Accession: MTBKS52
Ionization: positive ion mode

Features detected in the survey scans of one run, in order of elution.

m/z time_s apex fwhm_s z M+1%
145.936 10 3.1e1 5 - -
143.962 18 2.2e1 6 - -
158.963 20 6.0e1 4 - -
158.961 22 6.2e1 21 - -
130.970 24 3.1e1 5 - -
117.934 33 2.6e1 7 - -
130.967 40 3.8e1 7 - -
146.167 41 3.0e1 4 - -
270.947 42 8.7e1 3 - -
612.879 42 8.5e1 4 - -
525.902 42 7.5e1 3 - -
129.029 42 6.9e1 4 - -
445.821 42 5.4e1 5 - -
901.789 42 4.3e1 4 - -
728.849 42 3.5e1 3 - -
585.874 42 3.5e1 4 - -
726.856 42 3.4e1 3 - -
526.896 43 1.0e2 4 - -
703.782 43 9.4e1 3 - -
244.870 43 8.8e1 3 - -
755.835 43 8.1e1 3 - -
481.851 43 6.3e1 3 - -
386.916 43 5.9e1 4 - -
450.899 43 5.8e1 4 - -
756.825 43 5.7e1 2 - -
558.831 43 5.6e1 3 - -
475.775 43 5.0e1 4 - -
367.874 43 4.8e1 4 - -
482.853 43 4.5e1 4 - -
123.041 43 4.5e1 4 - -
900.785 43 4.3e1 4 - -
132.999 43 3.7e1 4 - -
472.823 43 3.6e1 3 - -
110.317 43 3.6e1 3 - -
872.788 43 3.4e1 3 - -
152.037 43 3.0e1 4 - -
410.920 43 1.0e2 4 - -
524.895 43 9.5e1 4 - -
674.815 43 9.2e1 4 1 64
527.881 43 8.6e1 4 - -
613.864 43 8.6e1 3 - -
556.855 43 8.6e1 4 - -
614.857 43 8.0e1 4 - -
412.921 43 7.2e1 4 - -
269.949 43 7.2e1 3 - -
610.882 43 6.9e1 4 - -
754.848 43 6.1e1 4 - -
327.897 43 5.8e1 4 - -
483.847 43 5.7e1 4 - -
100.025 43 5.5e1 4 - -
446.824 43 5.1e1 4 - -
330.853 43 5.0e1 3 - -
497.909 43 4.9e1 4 - -
784.821 43 4.8e1 4 - -
582.882 43 4.2e1 2 - -
569.836 43 3.8e1 3 - -
681.822 43 3.7e1 3 - -
185.959 43 3.3e1 3 - -
116.988 43 3.0e1 4 - -
328.901 43 2.9e1 4 - -
729.828 43 2.8e1 3 - -
568.835 43 2.7e1 3 - -
149.954 43 2.6e1 3 - -
597.823 43 2.3e1 3 - -
385.915 44 1.0e2 2 - -
441.871 44 9.1e1 3 - -
512.808 44 5.0e1 4 - -
499.887 44 4.5e1 3 - -
783.800 44 4.4e1 3 - -
451.901 44 4.3e1 3 - -
368.881 44 3.3e1 3 - -
898.790 44 3.1e1 3 - -
733.749 44 3.0e1 3 1 67
297.940 44 2.9e1 4 - -
296.943 44 6.2e1 4 - -
105.004 44 3.5e1 4 - -
444.789 47 1.0e2 3 - -
223.024 47 5.7e1 2 - -
876.519 48 7.7e1 3 - -
304.153 50 5.6e1 3 - -
176.894 50 4.7e1 3 - -
120.065 51 5.2e1 3 - -
187.024 51 3.0e1 3 - -
149.064 51 9.5e1 3 - -
322.966 51 5.5e1 4 - -
217.015 51 3.1e1 3 - -
252.971 52 1.0e2 3 - -
524.831 52 2.7e1 3 - -
220.026 52 2.2e1 3 - -
203.053 53 9.1e1 3 - -
249.036 53 6.9e1 3 - -
197.006 53 8.3e1 2 - -
221.023 53 3.5e1 4 - -
1189.428 55 7.0e1 3 - -
115.039 55 4.3e1 4 - -
106.051 55 2.3e1 5 - -
136.061 56 9.5e1 2 - -
441.100 56 9.4e1 3 - -
219.099 56 8.9e1 3 - -
146.092 56 8.0e1 2 - -
885.243 56 7.6e1 3 - -
649.185 56 7.5e1 2 - -
268.097 56 5.2e1 2 - -
631.143 56 4.2e1 3 - -
883.243 56 3.9e1 2 - -
832.291 56 2.8e1 2 - -
476.160 56 1.1e2 3 - -
783.209 56 1.0e2 3 - -
525.150 56 9.3e1 3 - -
1750.529 56 8.7e1 3 - -
1032.291 56 8.6e1 3 - -
738.149 56 8.4e1 4 - -
514.121 56 8.4e1 3 - -
673.164 56 6.7e1 3 - -
1578.978 56 6.7e1 2 - -
382.873 56 5.5e1 4 - -
381.544 56 5.3e1 4 - -
645.170 56 5.1e1 4 - -
576.098 56 4.5e1 4 - -
354.097 56 3.5e1 4 - -
381.647 57 7.0e1 3 - -
448.162 57 5.3e1 4 - -
462.186 57 4.7e1 4 - -
382.316 57 4.5e1 4 - -
396.041 57 4.1e1 4 - -
697.214 57 3.7e1 3 - -
1410.390 57 3.1e1 3 - -
229.152 57 8.7e1 3 - -
134.045 57 5.3e1 7 - -
1201.235 58 8.1e1 4 - -
797.126 58 6.2e1 7 - -
1241.179 58 3.0e1 5 - -
304.151 58 2.2e1 10 - -
585.104 59 8.6e1 5 - -
244.990 59 7.7e1 3 - -
607.081 59 6.5e1 3 - -
169.011 59 5.5e1 5 - -
519.002 59 4.4e1 7 - -
807.170 59 2.4e1 7 - -
569.118 59 3.6e1 4 - -
501.024 60 4.9e1 3 - -
282.948 60 2.5e1 3 - -
495.018 60 2.5e1 4 - -
451.050 60 2.2e1 4 - -
897.061 60 2.8e1 5 - -
836.122 61 3.9e1 10 - -
499.121 61 3.0e1 4 - -
501.033 61 5.1e1 7 - -
797.140 61 4.7e1 5 - -
860.112 61 3.3e1 3 1 79
463.058 62 4.3e1 6 - -
174.894 62 2.5e1 7 - -
495.007 62 3.9e1 2 - -
776.105 62 2.5e1 4 - -
805.178 63 4.1e1 5 - -
739.161 63 2.8e1 5 - -
396.032 63 5.7e1 10 - -
707.218 63 4.4e1 5 - -
509.023 64 2.3e1 6 - -
495.016 64 3.8e1 9 - -
455.111 67 2.1e1 4 - -
531.060 68 2.2e1 11 - -
322.972 69 2.3e1 5 - -
157.013 70 4.3e1 16 - -
139.036 71 3.7e1 4 - -
543.124 73 9.4e1 4 - -
127.036 73 2.8e1 4 - -
325.042 74 4.5e1 5 - -
230.992 74 3.7e1 14 - -
215.018 74 3.0e1 8 - -
276.118 74 1.0e2 4 - -
362.996 74 3.8e1 3 - -
139.001 75 3.4e1 7 - -
589.062 75 2.2e1 6 1 36
275.991 76 3.7e1 9 - -
130.048 76 3.5e1 7 - -
382.083 76 7.8e1 4 - -
277.103 77 4.8e1 3 - -
396.040 77 3.4e1 5 - -
514.121 78 5.6e1 4 - -
139.005 78 4.3e1 7 - -
138.054 78 2.7e1 9 - -
157.016 79 4.6e1 10 - -
460.198 79 5.6e1 3 - -
136.062 80 7.2e1 4 - -
152.057 80 6.9e1 4 - -
104.108 80 6.2e1 10 - -
127.040 80 2.5e1 10 - -
279.029 80 2.4e1 4 - -
161.091 80 1.1e2 2 - -
217.129 80 9.9e1 2 - -
261.055 80 8.3e1 9 - -
112.050 80 4.3e1 2 - -
130.087 80 3.6e1 3 - -
189.037 80 2.7e1 9 - -
115.038 80 2.6e1 7 - -
124.042 81 3.8e1 3 - -
451.049 81 3.1e1 4 - -
141.959 81 2.6e1 12 - -
451.981 82 2.1e1 5 - -
